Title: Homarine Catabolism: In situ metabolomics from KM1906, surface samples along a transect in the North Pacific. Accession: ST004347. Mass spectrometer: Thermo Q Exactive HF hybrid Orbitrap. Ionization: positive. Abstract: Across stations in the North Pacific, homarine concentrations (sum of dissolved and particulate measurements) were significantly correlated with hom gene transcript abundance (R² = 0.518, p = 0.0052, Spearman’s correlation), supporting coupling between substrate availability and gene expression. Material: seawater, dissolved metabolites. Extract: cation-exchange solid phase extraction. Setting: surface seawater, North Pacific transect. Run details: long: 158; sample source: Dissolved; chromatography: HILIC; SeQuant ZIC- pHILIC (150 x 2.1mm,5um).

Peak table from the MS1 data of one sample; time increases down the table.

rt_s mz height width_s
3 111.117 1.2e5 6
3 119.086 1.1e5 6
3 72.045 9.7e4 6
3 167.107 9.4e4 6
3 171.102 5.6e4 9
4 122.060 9.9e4 6
4 99.056 9.7e4 7
4 108.045 8.9e4 6
5 128.107 1.1e5 6
7 73.040 3.2e4 21
8 400.887 8.1e4 6
8 312.229 5.0e4 15
8 195.088 4.3e4 24
8 211.108 3.4e4 19
9 257.153 9.9e4 25
9 367.094 7.1e4 10
9 141.113 6.9e4 4
9 365.104 5.6e4 5
9 452.295 2.4e4 10
10 363.088 9.6e4 8
10 358.201 5.9e4 91
10 95.069 3.0e4 10
10 117.102 2.8e4 6
10 81.053 2.4e4 14
10 297.041 2.3e4 10
10 381.384 2.3e4 12
11 408.145 5.5e4 7
11 286.212 4.0e4 14
11 208.191 2.7e4 15
12 93.022 9.4e4 26
12 130.065 6.5e4 35
12 289.248 3.4e4 17
12 358.233 3.0e4 35
12 388.211 2.9e4 37
12 251.223 2.9e4 6
12 196.080 2.0e4 24
13 354.099 4.7e4 22
13 243.207 2.2e4 24
13 127.112 2.1e4 48
14 268.154 1.8e4 18
15 230.175 1.8e4 14
17 210.028 2.3e4 32
17 126.066 1.9e4 4
17 97.992 1.8e4 9
17 82.066 2.0e4 8
17 164.971 1.9e4 39
17 262.144 1.7e4 6
17 359.205 1.6e4 23
17 213.093 1.6e4 9
18 193.134 2.1e4 86
19 141.113 7.2e4 18
19 256.059 1.9e4 10
19 383.114 1.7e4 69
19 105.034 1.7e4 12
20 270.038 2.0e4 30
20 141.983 2.0e4 78
20 151.096 2.0e4 14
20 230.916 1.6e4 25
21 382.877 1.6e4 18
22 342.107 5.6e4 84
22 112.089 1.7e4 13
22 228.123 1.6e4 10
23 319.055 2.2e4 33
23 208.181 1.6e4 15
24 140.011 1.9e4 10
25 208.934 2.0e4 23
26 255.075 3.1e4 31
26 180.982 1.8e4 29
27 382.082 1.8e4 46
28 256.165 2.1e4 27
28 185.117 1.9e4 72
28 189.148 1.8e4 25
28 200.968 1.6e4 4
29 384.358 3.5e4 88
29 158.096 2.8e4 37
29 183.030 2.4e4 53
30 286.117 1.2e5 78
30 416.373 2.0e4 14
30 227.335 2.0e4 8
30 131.162 1.6e4 27
30 420.332 1.6e4 16
31 105.045 3.8e4 21
31 261.143 2.4e4 29
31 117.066 2.0e4 22
31 75.103 1.7e4 7
31 89.035 1.6e4 16
32 96.045 6.8e4 17
32 85.051 5.4e4 10
32 69.045 5.0e4 10
32 96.056 4.5e4 12
32 120.056 3.6e4 12
32 106.065 2.6e4 41
32 105.070 2.5e4 13
32 134.096 2.5e4 21
32 70.041 2.3e4 11
32 113.046 2.3e4 11
32 150.091 2.1e4 80
32 401.887 1.6e4 25
33 123.055 2.9e4 13
33 138.066 2.5e4 39
33 287.178 2.3e4 9
33 97.051 2.1e4 11
33 332.186 2.0e4 11
33 153.127 1.9e4 35
33 192.138 1.9e4 37
33 82.066 1.9e4 44
33 124.039 1.9e4 15
33 234.133 1.6e4 18
33 139.050 1.6e4 28
33 213.093 1.6e4 13
34 107.061 3.8e4 13
34 148.112 3.5e4 21
34 144.081 3.1e4 46
34 126.066 2.6e4 14
34 164.107 1.8e4 30
34 183.102 1.7e4 29
36 141.113 7.8e4 9
36 159.091 1.7e4 29
36 208.154 1.6e4 16
37 186.185 2.8e4 16
37 84.058 2.5e4 21
37 497.969 2.0e4 28
37 153.077 1.6e4 55
38 151.097 2.2e4 61
39 325.080 2.0e4 23
41 208.934 2.3e4 52
41 60.058 2.2e4 44
41 109.065 2.2e4 55
41 199.049 1.9e4 49
41 340.348 1.6e4 22
42 227.212 1.6e4 7
43 93.045 3.0e4 20
43 212.033 2.9e4 65
43 339.088 2.8e4 37
43 182.027 2.1e4 19
44 172.169 2.0e4 14
44 371.327 2.0e4 18
45 708.511 4.3e4 123
45 256.263 3.8e4 28
45 338.056 3.0e4 59
45 121.101 2.3e4 30
45 306.181 1.6e4 32
46 103.087 3.5e4 45
46 399.109 2.4e4 55
46 139.075 1.9e4 44
46 399.394 1.7e4 24
46 140.011 1.6e4 27
47 227.327 1.7e4 10
48 251.985 1.7e4 44
49 141.113 6.7e4 12
49 126.091 2.2e4 45
49 193.095 2.0e4 60
49 478.865 2.0e4 23
49 138.055 1.7e4 47
50 330.264 1.7e4 27
51 169.086 1.7e4 22
52 170.154 2.0e4 49
52 258.279 1.9e4 10
52 152.128 2.0e4 55
53 243.055 3.4e4 62
53 227.323 1.7e4 9
54 315.301 4.0e4 81
54 262.238 1.6e4 15
55 168.946 2.3e4 48
56 243.207 2.2e4 57
56 123.081 1.8e4 11
57 273.253 2.1e4 85
57 552.871 1.8e4 53
57 142.142 1.7e4 4
58 360.180 2.1e4 33
59 314.148 2.3e4 80
59 384.145 2.3e4 18
59 382.877 2.0e4 52
59 497.970 1.8e4 22
60 195.122 2.6e4 28
60 184.038 2.5e4 79
60 263.042 1.7e4 6
60 194.997 1.6e4 50
61 256.165 2.5e4 45
61 275.277 1.7e4 7
62 65.027 2.1e4 4
62 225.134 1.9e4 59
62 227.319 1.8e4 11
62 100.040 1.7e4 25
65 141.113 8.3e4 15
65 146.980 4.8e4 87
65 144.077 1.6e4 16
67 251.223 1.8e4 18
67 420.332 1.6e4 29
68 139.018 2.6e4 49
69 329.280 3.0e4 83
69 318.028 2.7e4 68
71 371.327 1.8e4 25
71 227.317 1.7e4 7
71 270.038 1.6e4 12
72 401.887 1.9e4 9
72 399.891 1.9e4 71
72 166.050 1.7e4 56
72 284.294 1.6e4 31
73 69.045 5.9e4 16
73 137.057 4.9e4 8
73 106.065 2.9e4 8
73 164.107 2.0e4 44
73 136.062 1.8e4 20
73 234.133 1.6e4 13
74 127.074 7.1e4 4
74 96.056 5.9e4 14
74 111.056 4.8e4 20
74 84.056 3.5e4 21
74 111.067 3.4e4 19
74 110.072 3.4e4 21
74 113.046 3.1e4 5
74 140.082 2.0e4 18
74 129.139 1.7e4 27
75 96.045 7.5e4 17
75 120.056 4.1e4 11
75 123.055 3.2e4 13
75 70.041 2.6e4 9
75 97.051 2.1e4 17
75 438.379 2.0e4 29
75 124.039 1.9e4 14
76 208.127 4.4e4 38
76 125.082 2.9e4 30
76 116.053 2.4e4 89
76 114.066 1.9e4 9
76 246.243 1.8e4 76
76 227.212 1.8e4 42
77 226.053 3.8e4 49
77 105.045 3.5e4 26
77 397.166 1.9e4 20
77 226.211 1.6e4 44
77 80.948 1.6e4 6
78 113.071 1.9e4 26
78 240.232 1.7e4 14
79 482.405 1.8e4 40
79 360.180 1.8e4 19
79 138.055 1.7e4 9
79 401.887 1.7e4 6
79 154.086 1.7e4 25
79 104.037 1.6e4 52
79 234.918 1.6e4 10
80 251.991 4.0e4 80
80 140.011 1.8e4 20
80 227.313 1.7e4 9
80 318.300 1.7e4 67
80 156.102 1.6e4 28
81 244.263 2.9e4 90
81 242.223 2.8e4 42
82 105.045 4.1e4 20
82 336.326 3.8e4 67
83 447.347 1.7e4 8
84 172.097 1.7e4 53
84 139.050 1.6e4 6
86 335.011 6.3e4 7
86 702.214 4.3e4 6
86 480.157 3.8e4 6
86 140.143 2.6e4 87
86 776.232 2.1e4 4
86 391.073 2.0e4 5
86 133.063 1.7e4 39
87 536.166 6.6e4 9
87 554.176 5.2e4 6
87 628.194 4.2e4 7
87 444.405 3.7e4 6
87 472.436 3.7e4 7
87 234.185 3.3e4 76
87 389.112 3.1e4 8
87 464.374 2.6e4 7
87 278.903 2.5e4 40
87 419.315 2.4e4 5
87 371.101 2.3e4 5
87 355.368 2.3e4 56
87 89.060 2.1e4 83
87 463.131 2.0e4 4
87 258.279 2.0e4 18
87 302.305 1.9e4 38
87 275.277 1.8e4 10
87 101.116 1.6e4 12
88 684.203 9.0e4 7
88 611.185 7.3e4 8
88 436.342 6.5e4 16
88 297.082 2.6e4 8
88 312.040 2.4e4 24
88 210.028 1.6e4 41
88 610.184 1.1e5 7
88 685.204 6.5e4 7
88 758.222 3.7e4 9
88 223.064 3.0e4 10
88 158.096 2.6e4 44
88 760.220 2.3e4 7
88 416.373 2.0e4 12
89 759.222 2.9e4 7
90 473.265 3.2e4 9
90 488.301 1.8e4 6
91 246.149 3.4e4 12
91 364.197 3.3e4 8
91 319.139 3.2e4 6
91 356.279 2.9e4 24
91 334.178 2.3e4 5
91 832.241 2.0e4 6
91 307.096 1.9e4 6
92 335.978 3.4e4 27
92 313.176 2.4e4 89
92 228.105 2.1e4 8
92 227.309 1.7e4 8
93 223.096 7.5e4 10
93 177.055 7.2e4 9
93 294.952 5.6e4 91
93 280.175 5.2e4 10
93 236.164 3.9e4 13
93 322.186 3.0e4 7
93 268.154 2.9e4 6
93 241.068 2.8e4 5
93 294.155 2.1e4 8
93 251.223 1.7e4 15
94 267.195 8.2e4 11
94 205.144 4.5e4 11
94 328.191 2.7e4 7
95 292.223 3.7e4 11
95 227.103 1.9e4 5
96 213.148 7.7e4 10
96 269.175 6.7e4 10
96 239.164 6.6e4 18
96 185.154 6.5e4 12
96 222.170 5.2e4 12
96 258.206 4.9e4 15
96 249.185 3.9e4 15
96 296.207 3.6e4 10
96 246.133 3.6e4 9
96 283.133 3.2e4 8
96 266.160 2.8e4 6
97 171.138 9.5e4 9
97 272.143 7.3e4 14
97 87.045 6.8e4 22
97 261.143 6.8e4 21
97 314.232 5.2e4 18
97 287.178 5.1e4 14
97 251.164 5.1e4 17
97 250.165 5.1e4 11
97 391.961 4.8e4 10
97 153.127 4.5e4 28
97 211.169 4.3e4 13
97 254.139 3.2e4 9
97 243.123 3.0e4 8
97 191.143 2.2e4 5
98 252.180 1.1e5 10
98 199.133 8.8e4 20
98 221.154 7.9e4 15
98 313.996 6.4e4 13
98 354.098 5.1e4 30
98 223.169 4.6e4 18
98 256.191 4.4e4 21
98 231.159 4.3e4 98
98 279.180 3.6e4 7
98 189.148 3.5e4 9
98 293.196 3.3e4 9
98 233.175 3.3e4 9
98 209.013 3.0e4 14
98 149.133 2.5e4 10
98 142.996 2.4e4 13
98 475.297 2.4e4 89
98 236.149 2.3e4 7
99 157.122 8.5e4 10
99 280.212 7.6e4 9
99 309.227 7.1e4 9
99 197.154 7.0e4 12
99 192.123 4.3e4 8
99 469.938 4.3e4 8
99 255.102 4.2e4 6
99 229.107 3.1e4 4
99 324.238 2.7e4 5
99 241.144 2.6e4 6
99 123.081 1.2e5 29
99 230.175 1.0e5 16
99 217.089 6.8e4 31
99 228.159 6.3e4 33
99 237.091 5.1e4 6
99 193.002 4.8e4 53
99 151.096 3.9e4 6
99 274.165 3.8e4 11
99 261.110 3.8e4 7
99 175.096 3.4e4 5
99 179.143 3.3e4 8
99 167.143 3.2e4 12
99 237.185 3.1e4 11
99 99.081 3.0e4 11
99 233.154 2.4e4 10
100 98.985 1.0e5 12
100 221.138 9.2e4 7
100 249.169 7.9e4 6
100 216.095 6.6e4 20
100 155.070 5.9e4 10
100 229.072 4.9e4 17
100 326.254 4.5e4 10
100 216.123 4.3e4 16
100 310.222 4.2e4 12
100 215.164 3.2e4 14
100 260.222 3.1e4 5
101 238.165 1.1e5 8
101 266.196 9.8e4 8
